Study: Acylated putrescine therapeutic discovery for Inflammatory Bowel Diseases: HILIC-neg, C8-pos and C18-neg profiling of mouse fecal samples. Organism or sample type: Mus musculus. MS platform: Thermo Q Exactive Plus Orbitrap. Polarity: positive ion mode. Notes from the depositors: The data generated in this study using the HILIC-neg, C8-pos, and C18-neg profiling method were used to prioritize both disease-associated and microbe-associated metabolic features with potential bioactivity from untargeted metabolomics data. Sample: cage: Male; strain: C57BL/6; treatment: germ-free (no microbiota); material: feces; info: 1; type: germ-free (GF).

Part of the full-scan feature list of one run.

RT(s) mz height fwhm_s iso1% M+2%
40 270.095 2.2e6 3 11 -
41 227.103 1.3e6 4 12 -
41 270.193 1.2e6 5 - -
41 278.233 1.5e6 3 16 -
41 311.160 1.4e6 4 - -
41 246.207 1.2e6 3 16 -
42 613.283 1.3e7 3 33 8
42 430.211 2.8e6 3 25 -
42 372.169 1.9e6 3 21 14
42 611.267 1.9e6 3 28 -
42 493.281 2.3e7 3 30 -
42 441.202 1.5e7 3 26 4
42 438.239 1.1e7 5 28 -
42 463.184 5.6e6 6 - -
42 411.191 3.3e6 3 25 -
42 639.324 2.2e6 3 37 10
42 533.326 1.9e6 3 31 -
42 505.280 1.7e6 3 23 13
42 391.158 1.6e6 3 21 -
42 407.229 1.5e6 3 18 -
42 502.286 1.4e6 3 28 -
42 480.279 1.3e6 2 26 -
42 340.187 1.2e6 3 - -
42 449.200 1.2e6 3 28 -
42 549.292 1.2e6 3 31 -
42 488.253 1.2e6 3 20 -
42 541.266 1.6e6 3 34 -
42 468.250 1.4e6 5 28 -
42 243.134 1.3e6 4 - -
42 433.174 1.2e6 6 22 -
43 464.188 1.4e6 6 - -
45 365.106 2.9e6 5 14 -
46 277.090 1.5e6 5 10 -
135 493.281 1.9e6 11 31 5
152 439.242 1.3e6 5 15 -
153 438.238 4.6e6 5 - -
153 460.220 3.9e6 5 28 5
167 236.071 8.9e6 160 - -
170 430.210 1.3e6 7 21 2
181 433.173 7.5e6 4 25 4
